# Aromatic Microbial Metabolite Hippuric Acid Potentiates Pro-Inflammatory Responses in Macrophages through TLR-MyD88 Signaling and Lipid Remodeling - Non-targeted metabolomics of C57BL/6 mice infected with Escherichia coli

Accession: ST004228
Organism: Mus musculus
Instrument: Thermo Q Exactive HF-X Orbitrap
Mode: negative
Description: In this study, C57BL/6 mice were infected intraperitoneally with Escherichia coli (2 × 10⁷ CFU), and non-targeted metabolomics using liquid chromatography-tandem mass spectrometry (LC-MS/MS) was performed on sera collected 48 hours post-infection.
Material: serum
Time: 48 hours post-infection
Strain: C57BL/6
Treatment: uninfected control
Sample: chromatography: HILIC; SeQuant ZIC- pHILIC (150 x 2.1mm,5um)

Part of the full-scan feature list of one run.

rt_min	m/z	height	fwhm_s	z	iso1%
17.05	121.0295	1.3e6	8	-	-
17.05	87.0451	7.8e5	3	1	6
17.07	94.9928	5.6e5	14	-	-
17.07	89.0244	5.5e5	36	-	-
17.08	143.1077	1.6e6	19	-	-
17.08	124.0403	2.4e5	187	-	-
17.12	194.9059	2.4e6	34	-	-
17.14	174.9530	5.3e5	10	-	-
17.16	174.9603	3.3e5	35	-	-
17.20	86.9747	1.9e6	11	-	-
17.22	219.1755	2.9e6	14	-	-
17.22	138.0197	2.8e6	17	-	-
17.22	234.9236	2.2e6	28	-	-
17.22	96.9697	8.9e5	9	-	-
17.22	174.9610	5.0e5	87	-	-
17.24	78.9591	1.1e6	25	-	-
17.26	93.0346	3.2e6	52	-	-
17.26	101.0608	1.2e6	25	-	-
17.26	115.0764	1.2e6	9	-	-
17.26	121.0295	1.2e6	11	-	-
17.26	87.0451	9.5e5	8	-	-
17.26	73.0295	5.9e5	51	-	-
17.26	236.9186	2.1e5	94	-	-
17.27	143.1077	1.7e6	20	-	-
17.29	116.9285	2.5e6	24	-	-
17.35	138.0196	2.8e6	18	-	-
17.35	91.0221	2.2e6	62	-	-
17.35	78.9591	1.3e6	7	-	-
17.35	96.9697	9.0e5	18	-	-
17.37	219.1755	3.0e6	22	-	-
17.37	372.9028	2.3e6	131	-	-
17.37	570.8492	7.1e5	83	1	6
17.37	174.9529	4.8e5	5	-	-
17.39	73.0295	6.2e5	33	-	-
17.41	121.0294	1.3e6	9	-	-
17.43	93.0346	3.1e6	11	-	-
17.45	94.9930	7.2e5	8	-	-
17.45	394.8727	4.2e5	130	-	-
17.46	86.9747	1.9e6	5	-	-
17.46	101.0608	1.3e6	18	-	-
17.48	84.0091	3.1e6	9	-	-
17.52	166.0543	8.3e5	84	-	-
17.54	143.1077	1.7e6	10	-	-
17.58	87.0451	8.9e5	22	-	-
17.60	94.9903	5.8e5	26	-	-
17.62	78.9589	1.1e6	5	-	-
17.62	176.9608	8.4e5	59	-	-
17.63	548.8672	1.1e6	126	-	-
17.65	196.9387	3.9e6	27	-	-
17.65	138.0196	2.8e6	8	-	-
17.65	100.9856	8.7e5	6	-	-
17.65	174.9525	5.8e5	19	-	-
17.67	234.9236	2.3e6	23	1	2
17.67	91.0221	2.1e6	5	-	-
17.69	78.9591	1.3e6	24	-	-
17.69	352.8595	4.7e5	116	-	-
17.71	96.9697	8.7e5	18	-	-
17.71	94.9930	8.0e5	9	-	-
17.71	94.9903	5.4e5	11	-	-
17.71	89.0244	5.3e5	22	-	-
17.73	234.9360	1.2e6	66	-	-
17.75	191.0198	2.6e6	26	-	-
17.77	86.9747	2.0e6	23	-	-
17.77	214.9368	1.3e6	88	-	-
17.77	121.0295	1.3e6	18	-	-
17.77	87.0451	8.7e5	16	-	-
17.79	116.9285	2.4e6	23	-	-
17.81	84.0091	3.4e6	20	-	-
17.81	94.9924	8.1e5	8	-	-
17.81	174.9526	5.0e5	22	-	-
17.82	138.0197	2.8e6	18	-	-
17.82	157.1234	1.4e6	16	-	-
17.82	115.0764	1.1e6	5	-	-
17.86	330.9116	2.9e5	126	-	-
17.88	143.1077	1.6e6	17	-	-
17.90	219.1755	2.7e6	8	-	-
17.94	84.0091	3.4e6	27	-	-
17.96	91.0221	2.2e6	17	-	-
17.96	143.1077	1.7e6	6	-	-
17.96	174.9521	5.3e5	7	-	-
17.98	272.8878	3.9e5	114	-	-
18.01	86.9747	2.0e6	7	-	-
18.01	101.0608	1.2e6	9	-	-
18.01	94.9927	9.4e5	13	-	-
18.01	174.9524	5.4e5	18	-	-
18.03	143.1077	1.6e6	18	-	-
18.03	115.0764	1.2e6	14	-	-
18.11	196.9387	3.1e6	18	-	-
18.11	138.0196	2.7e6	17	-	-
18.11	94.9930	9.6e5	8	-	-
18.11	87.0451	9.1e5	17	-	-
18.11	89.0244	6.0e5	35	-	-
18.13	93.0346	3.0e6	17	-	-
18.13	219.1755	2.8e6	11	-	-
18.13	86.9747	2.0e6	5	-	-
18.13	78.9591	1.2e6	20	-	-
18.13	96.9697	9.7e5	22	-	-
18.13	94.9903	5.3e5	23	-	-
18.17	414.8591	2.8e5	123	-	-
18.18	214.9368	1.4e6	11	-	-
18.20	234.9236	1.8e6	6	-	-
18.22	234.9359	1.4e6	19	-	-
18.22	87.0451	8.7e5	15	-	-
18.24	121.0294	1.2e6	14	-	-
18.28	256.8716	3.7e5	114	-	-
18.32	94.9930	1.1e6	7	-	-
18.34	96.9697	8.6e5	8	-	-
18.36	219.1755	2.7e6	7	-	-
18.36	86.9747	2.1e6	22	-	-
18.37	143.1077	1.6e6	11	-	-
18.37	174.9612	4.8e5	84	-	-
18.39	138.0196	2.7e6	7	-	-
18.39	156.9445	2.3e5	6	-	-
18.41	93.0346	2.9e6	9	-	-
18.41	275.8821	8.9e5	116	-	-
18.41	96.9697	8.4e5	5	-	-
18.41	175.9599	7.5e5	143	-	-
18.41	272.9243	3.6e5	85	-	-
18.41	358.9068	3.1e5	98	-	-
18.43	194.9059	2.0e6	10	-	-
18.43	78.9591	1.1e6	13	-	-
18.43	94.9930	1.1e6	6	-	-
18.43	352.9250	3.2e5	98	-	-
18.43	196.8949	2.9e5	119	-	-
18.45	176.9608	8.6e5	75	-	-
18.45	200.9531	2.3e5	140	-	-
18.47	219.1755	2.9e6	26	-	-
18.47	101.0608	1.1e6	7	-	-
18.47	174.9622	3.5e5	16	-	-
18.49	84.0091	3.3e6	33	-	-
18.49	234.9359	1.6e6	17	-	-
18.49	121.0295	1.2e6	31	-	-
18.49	87.0451	9.1e5	6	-	-
18.49	96.9697	9.1e5	26	-	-
18.49	174.9525	6.0e5	28	-	-
18.49	334.8490	4.7e5	112	-	-
18.49	396.8609	2.7e5	129	-	-
18.51	91.0221	2.2e6	39	-	-
18.51	214.9368	1.3e6	20	-	-
18.51	73.0295	5.7e5	19	-	-
18.51	134.9233	2.2e5	150	-	-
18.53	138.0196	2.7e6	17	-	-
18.53	116.9285	2.6e6	26	-	-
18.54	234.9236	2.0e6	35	-	-
18.54	374.8668	4.2e5	96	-	-
18.56	101.0608	1.3e6	18	-	-
18.58	86.9747	1.9e6	7	-	-
18.58	74.9938	3.4e5	150	-	-
18.60	87.0451	9.1e5	8	-	-
18.60	406.8405	2.5e5	112	-	-
18.62	248.8871	3.0e5	131	-	-
18.64	115.0764	1.3e6	27	-	-
18.64	174.9525	5.7e5	31	-	-
18.70	86.9747	2.0e6	18	-	-
18.70	94.9930	1.2e6	10	-	-
18.72	372.8906	6.6e5	106	-	-
18.72	94.9903	5.4e5	32	-	-
18.73	234.9359	1.6e6	7	-	-
18.73	550.8308	2.4e5	71	-	-
18.75	94.9930	1.2e6	6	-	-
18.77	276.8804	2.3e5	116	-	-
18.77	572.8252	2.3e5	112	-	-
18.79	526.8852	1.3e6	81	1	4
18.79	78.9591	1.1e6	24	-	-
18.81	121.0294	1.2e6	5	-	-
18.83	138.0196	2.6e6	9	-	-
18.83	87.0451	8.7e5	15	-	-
18.85	91.0221	2.2e6	19	-	-
18.85	234.9360	1.6e6	8	-	-
18.85	392.8773	1.5e6	102	-	-
18.85	374.8789	1.4e6	85	-	-
18.85	214.9368	1.3e6	26	-	-
18.85	216.9254	9.5e5	125	-	-
18.85	548.8548	3.3e5	83	-	-
18.85	550.8434	3.3e5	69	-	-
18.87	93.0346	3.1e6	30	-	-
18.87	121.0295	1.2e6	11	-	-
18.87	73.0295	5.8e5	10	-	-
18.87	174.9528	5.4e5	25	-	-
18.87	90.9714	2.9e5	133	-	-
18.87	249.8849	2.7e5	141	-	-
18.90	191.0198	2.1e6	8	-	-
18.92	89.0244	5.5e5	18	-	-
18.94	234.9236	2.2e6	9	-	-
18.94	94.9930	1.2e6	11	-	-
18.94	252.9342	8.1e5	132	-	-
18.94	312.9010	2.2e5	126	-	-
18.96	117.9286	4.2e5	9	-	-
19.00	84.0091	2.8e6	9	-	-
19.00	272.8834	6.0e5	6	-	-
19.00	90.9335	3.1e5	157	-	-
19.00	90.9714	3.0e5	9	-	-
19.00	172.9704	2.4e5	31	-	-
19.02	195.9059	9.7e5	15	-	-
19.04	93.0346	2.7e6	7	-	-
19.04	117.9287	7.7e5	13	1	7
19.04	89.0245	4.5e5	8	-	-
19.04	192.9114	3.1e5	14	-	-
19.06	114.9341	3.3e5	13	-	-
19.08	93.0346	2.8e6	8	-	-
